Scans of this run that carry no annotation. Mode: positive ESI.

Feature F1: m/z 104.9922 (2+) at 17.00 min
**big peaks (>25%)** 120.684 / 107.142 / 104.992 / 95.563 / 95.207 / 90.822 / 86.894 / 75.953 / 60.026 / 57.210

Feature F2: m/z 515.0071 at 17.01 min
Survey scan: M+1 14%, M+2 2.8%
**big peaks (>25%)** 186.995 / 104.992
**small peaks (<5%)** 268.998

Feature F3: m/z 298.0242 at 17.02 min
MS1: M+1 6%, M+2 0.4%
**big peaks (>25%)** 134.019
**small peaks (<5%)** 104.992

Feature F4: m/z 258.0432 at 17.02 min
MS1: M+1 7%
**big peaks (>25%)** 176.041 / 134.019
**mid-size peaks (5-25%)** 158.030 / 86.993
**small peaks (<5%)** 62.982

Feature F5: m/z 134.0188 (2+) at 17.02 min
**big peaks (>25%)** 134.019
**mid-size peaks (5-25%)** 91.623
**small peaks (<5%)** 151.105 / 138.849 / 118.470 / 111.405 / 107.190 / 92.059 / 91.621 / 75.317

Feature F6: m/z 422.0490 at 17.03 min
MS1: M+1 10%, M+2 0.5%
**big peaks (>25%)** 176.041
**mid-size peaks (5-25%)** 134.019
**small peaks (<5%)** 158.030 / 86.993

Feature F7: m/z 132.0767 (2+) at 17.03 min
**big peaks (>25%)** 132.077 / 90.055
**small peaks (<5%)** 115.050 / 114.066 / 87.055

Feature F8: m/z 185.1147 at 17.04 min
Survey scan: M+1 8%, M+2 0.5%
**big peaks (>25%)** 185.115
**small peaks (<5%)** 179.853 / 162.590 / 160.409 / 155.888 / 108.525 / 98.353 / 91.623 / 91.621 / 86.809

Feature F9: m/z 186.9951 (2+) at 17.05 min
**big peaks (>25%)** 104.992

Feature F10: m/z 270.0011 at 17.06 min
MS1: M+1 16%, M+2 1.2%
**big peaks (>25%)** 105.996 / 104.992

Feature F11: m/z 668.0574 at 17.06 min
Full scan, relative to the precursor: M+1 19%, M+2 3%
**big peaks (>25%)** 176.041
**mid-size peaks (5-25%)** 258.043
**small peaks (<5%)** 340.046 / 186.995 / 158.030 / 134.019 / 104.992

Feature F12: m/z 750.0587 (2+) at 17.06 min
**big peaks (>25%)** 176.041
**mid-size peaks (5-25%)** 258.043
**small peaks (<5%)** 340.046 / 268.998 / 186.995 / 134.019 / 104.992

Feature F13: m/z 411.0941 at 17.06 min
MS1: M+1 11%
**big peaks (>25%)** 176.041
**mid-size peaks (5-25%)** 134.019
**small peaks (<5%)** 329.091 / 158.030 / 104.992 / 86.993

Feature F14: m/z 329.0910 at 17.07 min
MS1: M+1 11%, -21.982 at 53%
**big peaks (>25%)** 176.041 / 134.019
**mid-size peaks (5-25%)** 158.030
**small peaks (<5%)** 86.993

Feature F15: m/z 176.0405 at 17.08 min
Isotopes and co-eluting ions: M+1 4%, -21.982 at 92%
**big peaks (>25%)** 134.019 / 86.993
**mid-size peaks (5-25%)** 176.041 / 158.030 / 62.982
**small peaks (<5%)** 143.007 / 65.011

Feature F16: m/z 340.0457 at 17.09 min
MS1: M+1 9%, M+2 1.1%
**big peaks (>25%)** 176.041 / 134.019
**mid-size peaks (5-25%)** 158.030
**small peaks (<5%)** 86.993 / 62.982

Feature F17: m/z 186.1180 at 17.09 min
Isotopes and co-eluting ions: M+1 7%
**big peaks (>25%)** 186.118
**small peaks (<5%)** 179.923 / 147.847 / 129.874 / 107.894 / 60.944 / 59.956

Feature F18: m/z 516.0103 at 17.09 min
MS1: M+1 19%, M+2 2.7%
**big peaks (>25%)** 187.999 / 186.995 / 104.992
**mid-size peaks (5-25%)** 105.996
**small peaks (<5%)** 270.001 / 268.998

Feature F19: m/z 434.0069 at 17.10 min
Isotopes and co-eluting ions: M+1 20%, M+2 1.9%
**big peaks (>25%)** 104.992
**mid-size peaks (5-25%)** 187.999 / 186.995 / 105.996

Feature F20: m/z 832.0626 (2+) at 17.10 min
**big peaks (>25%)** 340.046 / 258.043 / 176.041
**mid-size peaks (5-25%)** 268.998 / 186.995
**small peaks (<5%)** 329.091 / 134.019

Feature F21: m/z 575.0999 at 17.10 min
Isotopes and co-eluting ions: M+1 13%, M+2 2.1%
**big peaks (>25%)** 176.041
**mid-size peaks (5-25%)** 329.091
**small peaks (<5%)** 287.070 / 186.995 / 158.030 / 134.019 / 104.992

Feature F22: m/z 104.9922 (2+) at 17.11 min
**big peaks (>25%)** 122.758 / 117.339 / 104.993 / 101.371 / 75.953 / 74.629 / 74.412 / 59.091 / 58.083 / 52.140

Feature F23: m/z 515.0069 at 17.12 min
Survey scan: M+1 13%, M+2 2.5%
**big peaks (>25%)** 186.995 / 104.992
**small peaks (<5%)** 268.998

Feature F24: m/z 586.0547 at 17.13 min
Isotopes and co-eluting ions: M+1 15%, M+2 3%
**big peaks (>25%)** 176.041
**mid-size peaks (5-25%)** 258.043
**small peaks (<5%)** 158.030 / 134.019

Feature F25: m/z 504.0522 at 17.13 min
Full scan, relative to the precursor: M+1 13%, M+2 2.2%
**big peaks (>25%)** 176.041
**mid-size peaks (5-25%)** 134.019
**small peaks (<5%)** 258.043 / 158.030

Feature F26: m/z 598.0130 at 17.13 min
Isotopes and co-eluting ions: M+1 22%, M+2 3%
**big peaks (>25%)** 187.999 / 186.995 / 104.992
**mid-size peaks (5-25%)** 270.001 / 268.998 / 105.996

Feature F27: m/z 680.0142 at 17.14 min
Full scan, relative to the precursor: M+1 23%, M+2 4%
**big peaks (>25%)** 187.999 / 186.995 / 104.992
**mid-size peaks (5-25%)** 270.001 / 268.998 / 105.996

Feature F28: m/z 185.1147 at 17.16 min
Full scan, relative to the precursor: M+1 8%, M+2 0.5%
**big peaks (>25%)** 185.115
**small peaks (<5%)** 131.051 / 120.088 / 106.051 / 62.027

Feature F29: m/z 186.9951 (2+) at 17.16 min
**big peaks (>25%)** 104.992

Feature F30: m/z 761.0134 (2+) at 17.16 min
**big peaks (>25%)** 268.998 / 186.995 / 104.992

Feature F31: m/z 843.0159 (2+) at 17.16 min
**big peaks (>25%)** 268.998 / 186.995 / 104.992

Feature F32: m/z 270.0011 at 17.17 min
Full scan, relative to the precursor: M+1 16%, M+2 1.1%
**big peaks (>25%)** 105.996 / 104.992

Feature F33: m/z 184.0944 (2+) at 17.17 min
**big peaks (>25%)** 125.021
**mid-size peaks (5-25%)** 184.095

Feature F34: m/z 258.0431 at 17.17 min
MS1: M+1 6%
**big peaks (>25%)** 176.041 / 134.019
**mid-size peaks (5-25%)** 158.030 / 86.993
**small peaks (<5%)** 62.982

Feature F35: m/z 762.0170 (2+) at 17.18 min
**big peaks (>25%)** 268.998 / 187.999 / 186.995 / 104.992
**mid-size peaks (5-25%)** 270.001 / 105.996

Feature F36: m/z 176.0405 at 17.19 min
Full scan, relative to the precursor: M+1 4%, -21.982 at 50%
**big peaks (>25%)** 134.019 / 86.993
**mid-size peaks (5-25%)** 176.041 / 158.030 / 62.982
**small peaks (<5%)** 143.007

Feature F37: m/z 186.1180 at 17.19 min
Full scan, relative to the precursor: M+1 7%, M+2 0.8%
**big peaks (>25%)** 186.118
**small peaks (<5%)** 179.405 / 150.832 / 135.244 / 109.249 / 83.158 / 80.528 / 74.840 / 57.888

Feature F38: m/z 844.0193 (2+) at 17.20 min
**big peaks (>25%)** 270.001 / 268.998 / 186.995
**mid-size peaks (5-25%)** 187.999
**small peaks (<5%)** 433.004 / 351.001 / 271.003

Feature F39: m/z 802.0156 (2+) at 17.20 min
**big peaks (>25%)** 268.998 / 186.995
**mid-size peaks (5-25%)** 433.004
**small peaks (<5%)** 351.001 / 270.001 / 187.999

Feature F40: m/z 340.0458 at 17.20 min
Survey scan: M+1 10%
**big peaks (>25%)** 176.041 / 134.019
**mid-size peaks (5-25%)** 158.030
**small peaks (<5%)** 176.065 / 86.993 / 62.982

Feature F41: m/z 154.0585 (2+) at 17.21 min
**big peaks (>25%)** 136.048
**small peaks (<5%)** 154.059 / 148.973 / 130.963 / 112.037

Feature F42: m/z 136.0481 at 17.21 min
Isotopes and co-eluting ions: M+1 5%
**big peaks (>25%)** 136.048
**small peaks (<5%)** 118.022 / 65.049 / 56.063

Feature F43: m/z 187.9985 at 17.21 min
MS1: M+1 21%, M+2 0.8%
**big peaks (>25%)** 105.996 / 104.992

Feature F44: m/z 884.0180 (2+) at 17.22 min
**big peaks (>25%)** 268.998 / 186.995
**mid-size peaks (5-25%)** 433.004
**small peaks (<5%)** 515.008 / 351.001 / 270.001 / 187.999

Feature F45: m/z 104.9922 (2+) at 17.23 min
**big peaks (>25%)** 123.762 / 112.835 / 100.146 / 95.652 / 73.676 / 73.536 / 64.783 / 61.641 / 59.815 / 53.457

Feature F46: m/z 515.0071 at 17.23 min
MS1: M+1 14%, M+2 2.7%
**big peaks (>25%)** 186.995 / 104.992
**small peaks (<5%)** 268.998

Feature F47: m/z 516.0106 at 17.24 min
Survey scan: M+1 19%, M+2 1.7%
**big peaks (>25%)** 187.999 / 186.995 / 104.992
**mid-size peaks (5-25%)** 105.996
**small peaks (<5%)** 270.001 / 268.998

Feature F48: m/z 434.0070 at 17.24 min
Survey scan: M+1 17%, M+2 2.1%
**big peaks (>25%)** 104.992
**mid-size peaks (5-25%)** 187.999 / 186.995 / 105.996

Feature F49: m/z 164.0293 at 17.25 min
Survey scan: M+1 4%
**big peaks (>25%)** 164.029 / 120.003 / 62.982
**small peaks (<5%)** 113.964

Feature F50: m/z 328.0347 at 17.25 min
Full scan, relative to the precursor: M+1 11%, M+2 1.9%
**big peaks (>25%)** 164.029 / 120.003
**mid-size peaks (5-25%)** 62.982

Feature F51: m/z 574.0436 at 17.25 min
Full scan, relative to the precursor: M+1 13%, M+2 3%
**big peaks (>25%)** 164.029
**mid-size peaks (5-25%)** 120.003
**small peaks (<5%)** 324.001 / 246.032 / 241.998 / 186.995 / 159.996 / 104.992

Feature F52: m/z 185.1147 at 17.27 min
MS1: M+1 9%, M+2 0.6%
**big peaks (>25%)** 185.115
**small peaks (<5%)** 115.895 / 111.123 / 77.924 / 57.058

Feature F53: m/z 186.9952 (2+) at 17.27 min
**big peaks (>25%)** 104.992

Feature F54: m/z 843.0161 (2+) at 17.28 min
**big peaks (>25%)** 268.998 / 186.995
**small peaks (<5%)** 433.004 / 351.001

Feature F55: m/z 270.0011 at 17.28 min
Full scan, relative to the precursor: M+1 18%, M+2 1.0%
**big peaks (>25%)** 105.996 / 104.992
**small peaks (<5%)** 91.622

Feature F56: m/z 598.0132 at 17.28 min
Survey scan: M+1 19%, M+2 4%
**big peaks (>25%)** 187.999 / 186.995 / 104.992
**mid-size peaks (5-25%)** 270.001 / 268.998 / 105.996

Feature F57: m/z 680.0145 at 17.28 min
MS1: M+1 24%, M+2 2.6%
**big peaks (>25%)** 268.998 / 187.999 / 186.995 / 104.992
**mid-size peaks (5-25%)** 270.001 / 105.996

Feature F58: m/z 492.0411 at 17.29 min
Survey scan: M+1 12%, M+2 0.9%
**big peaks (>25%)** 164.029
**mid-size peaks (5-25%)** 120.003
**small peaks (<5%)** 159.996 / 104.992 / 62.982

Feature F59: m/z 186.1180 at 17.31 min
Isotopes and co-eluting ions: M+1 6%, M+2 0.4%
**big peaks (>25%)** 186.118
**small peaks (<5%)** 141.047 / 69.952 / 60.004

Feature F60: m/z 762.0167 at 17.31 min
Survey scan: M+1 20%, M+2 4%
**big peaks (>25%)** 268.998 / 187.999 / 186.995 / 104.992
**mid-size peaks (5-25%)** 270.001 / 105.996

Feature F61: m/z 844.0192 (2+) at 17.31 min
**big peaks (>25%)** 268.998 / 186.995 / 104.992
**mid-size peaks (5-25%)** 270.001 / 187.999
**small peaks (<5%)** 105.996

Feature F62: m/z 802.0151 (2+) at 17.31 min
**big peaks (>25%)** 268.998 / 186.995
**mid-size peaks (5-25%)** 433.004
**small peaks (<5%)** 351.001 / 270.001 / 187.999

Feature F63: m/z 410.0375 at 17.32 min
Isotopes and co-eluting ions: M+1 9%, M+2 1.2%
**big peaks (>25%)** 164.029
**mid-size peaks (5-25%)** 120.003
**small peaks (<5%)** 104.992 / 62.982

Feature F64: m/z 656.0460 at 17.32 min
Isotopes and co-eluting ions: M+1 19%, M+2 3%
**big peaks (>25%)** 164.029
**small peaks (<5%)** 328.035 / 324.001 / 246.032 / 241.998 / 186.995 / 159.996 / 120.003 / 104.992

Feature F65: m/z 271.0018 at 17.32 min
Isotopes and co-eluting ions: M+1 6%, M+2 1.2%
**big peaks (>25%)** 106.997 / 104.992
**mid-size peaks (5-25%)** 105.996

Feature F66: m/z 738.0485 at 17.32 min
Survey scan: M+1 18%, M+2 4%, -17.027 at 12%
**big peaks (>25%)** 164.029
**mid-size peaks (5-25%)** 328.035 / 246.032 / 186.995
**small peaks (<5%)** 324.001 / 268.998 / 241.998 / 159.996 / 120.003 / 104.992

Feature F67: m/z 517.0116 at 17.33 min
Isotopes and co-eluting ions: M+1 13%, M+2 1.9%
**big peaks (>25%)** 186.995 / 104.992
**mid-size peaks (5-25%)** 189.000 / 187.999 / 106.996 / 105.996
**small peaks (<5%)** 271.003 / 268.998

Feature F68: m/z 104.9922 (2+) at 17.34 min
**big peaks (>25%)** 112.119 / 108.056 / 95.239 / 79.243 / 78.516 / 75.148 / 73.834 / 57.151 / 50.277

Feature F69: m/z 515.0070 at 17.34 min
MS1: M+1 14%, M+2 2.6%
**big peaks (>25%)** 186.995 / 104.992
**small peaks (<5%)** 268.998

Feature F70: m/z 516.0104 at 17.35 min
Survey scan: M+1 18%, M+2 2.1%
**big peaks (>25%)** 187.999 / 186.995 / 104.992
**mid-size peaks (5-25%)** 105.996
**small peaks (<5%)** 270.001 / 268.998

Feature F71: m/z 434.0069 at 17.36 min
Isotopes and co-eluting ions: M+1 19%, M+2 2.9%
**big peaks (>25%)** 104.992
**mid-size peaks (5-25%)** 187.999 / 186.995 / 105.996

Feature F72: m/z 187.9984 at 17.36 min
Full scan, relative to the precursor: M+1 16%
**big peaks (>25%)** 105.996 / 104.992

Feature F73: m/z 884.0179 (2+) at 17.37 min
**big peaks (>25%)** 268.998 / 186.995
**mid-size peaks (5-25%)** 433.004
**small peaks (<5%)** 515.008 / 351.001 / 270.001 / 187.999

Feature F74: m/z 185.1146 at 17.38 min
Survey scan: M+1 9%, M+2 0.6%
**big peaks (>25%)** 185.115
**small peaks (<5%)** 134.172 / 132.148 / 79.914

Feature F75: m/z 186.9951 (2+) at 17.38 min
**big peaks (>25%)** 104.992

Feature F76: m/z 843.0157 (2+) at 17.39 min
**big peaks (>25%)** 268.998 / 186.995 / 104.992

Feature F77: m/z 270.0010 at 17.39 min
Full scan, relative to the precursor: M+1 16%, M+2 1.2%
**big peaks (>25%)** 105.996 / 104.992

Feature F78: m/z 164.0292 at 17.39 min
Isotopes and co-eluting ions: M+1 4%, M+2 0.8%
**big peaks (>25%)** 164.029 / 120.003 / 62.982

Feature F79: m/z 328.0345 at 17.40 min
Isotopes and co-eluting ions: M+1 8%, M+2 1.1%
**big peaks (>25%)** 164.029 / 120.003
**mid-size peaks (5-25%)** 62.982

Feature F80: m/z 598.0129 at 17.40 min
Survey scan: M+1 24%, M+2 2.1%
**big peaks (>25%)** 187.999 / 186.995 / 104.992
**mid-size peaks (5-25%)** 270.001 / 268.998 / 105.996

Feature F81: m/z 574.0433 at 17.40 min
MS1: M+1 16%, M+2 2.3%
**big peaks (>25%)** 164.029
**mid-size peaks (5-25%)** 120.003
**small peaks (<5%)** 324.001 / 246.032 / 241.999 / 186.995 / 159.996 / 104.992

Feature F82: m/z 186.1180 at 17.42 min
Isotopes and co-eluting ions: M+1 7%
**big peaks (>25%)** 186.118
**small peaks (<5%)** 131.040 / 119.120 / 66.010 / 54.969

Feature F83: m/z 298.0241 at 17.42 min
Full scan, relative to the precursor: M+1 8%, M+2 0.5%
**big peaks (>25%)** 134.019
**small peaks (<5%)** 104.992

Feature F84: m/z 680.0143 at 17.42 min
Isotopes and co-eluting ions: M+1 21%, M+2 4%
**big peaks (>25%)** 268.998 / 187.999 / 186.995 / 104.992
**mid-size peaks (5-25%)** 270.001 / 105.996

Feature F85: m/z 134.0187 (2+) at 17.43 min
**big peaks (>25%)** 134.019
**small peaks (<5%)** 137.493 / 126.033 / 123.209 / 111.674 / 106.354 / 102.019 / 98.411 / 88.896 / 86.647

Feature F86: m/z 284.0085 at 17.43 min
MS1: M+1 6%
**big peaks (>25%)** 120.003
**small peaks (<5%)** 104.992

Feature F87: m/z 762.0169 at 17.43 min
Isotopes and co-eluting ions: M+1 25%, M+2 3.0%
**big peaks (>25%)** 268.998 / 187.999 / 186.995 / 104.992
**mid-size peaks (5-25%)** 270.001 / 105.996

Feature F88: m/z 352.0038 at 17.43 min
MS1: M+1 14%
**big peaks (>25%)** 105.996 / 104.992
**mid-size peaks (5-25%)** 187.999 / 186.995

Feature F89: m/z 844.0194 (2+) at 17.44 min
**big peaks (>25%)** 268.998 / 186.995 / 104.992
**mid-size peaks (5-25%)** 270.001 / 187.999
**small peaks (<5%)** 105.996

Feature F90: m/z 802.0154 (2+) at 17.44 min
**big peaks (>25%)** 268.998 / 186.995
**mid-size peaks (5-25%)** 433.004
**small peaks (<5%)** 351.001 / 270.001 / 187.999

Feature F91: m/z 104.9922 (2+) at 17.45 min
**big peaks (>25%)** 118.460 / 116.896 / 109.420 / 109.417 / 100.661 / 93.038 / 82.732 / 71.620 / 63.214 / 60.100

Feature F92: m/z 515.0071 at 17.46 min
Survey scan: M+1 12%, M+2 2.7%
**big peaks (>25%)** 186.995 / 104.992
**small peaks (<5%)** 268.998

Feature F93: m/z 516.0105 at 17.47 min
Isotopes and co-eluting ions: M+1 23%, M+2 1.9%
**big peaks (>25%)** 187.999 / 186.995 / 104.992
**mid-size peaks (5-25%)** 105.996
**small peaks (<5%)** 270.001 / 268.998

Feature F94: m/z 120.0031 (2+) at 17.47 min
**big peaks (>25%)** 120.003 / 62.982
**mid-size peaks (5-25%)** 74.060 / 56.050
**small peaks (<5%)** 126.534 / 122.796 / 122.741 / 116.332 / 102.055 / 97.976

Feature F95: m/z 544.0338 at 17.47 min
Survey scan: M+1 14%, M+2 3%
**big peaks (>25%)** 134.019
**mid-size peaks (5-25%)** 216.022 / 104.992
**small peaks (<5%)** 298.025 / 186.995

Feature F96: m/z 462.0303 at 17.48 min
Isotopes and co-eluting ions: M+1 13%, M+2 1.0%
**big peaks (>25%)** 134.019
**mid-size peaks (5-25%)** 216.022
**small peaks (<5%)** 104.992

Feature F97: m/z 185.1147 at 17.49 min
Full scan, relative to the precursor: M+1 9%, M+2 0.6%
**big peaks (>25%)** 185.115
**small peaks (<5%)** 81.915 / 62.063 / 58.981

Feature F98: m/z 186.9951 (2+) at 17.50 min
**big peaks (>25%)** 104.992

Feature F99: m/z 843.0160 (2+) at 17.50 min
**big peaks (>25%)** 268.998 / 186.995 / 104.992

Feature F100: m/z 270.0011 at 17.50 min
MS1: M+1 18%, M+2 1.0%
**big peaks (>25%)** 105.996 / 104.992

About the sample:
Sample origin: Mus musculus
MS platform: Thermo Exactive Plus Orbitrap
Material: bone marrow-derived macrophages
Treatment: LPS
Genotype: wild type
Time: 9 h
Method: HILIC, positive mode
Run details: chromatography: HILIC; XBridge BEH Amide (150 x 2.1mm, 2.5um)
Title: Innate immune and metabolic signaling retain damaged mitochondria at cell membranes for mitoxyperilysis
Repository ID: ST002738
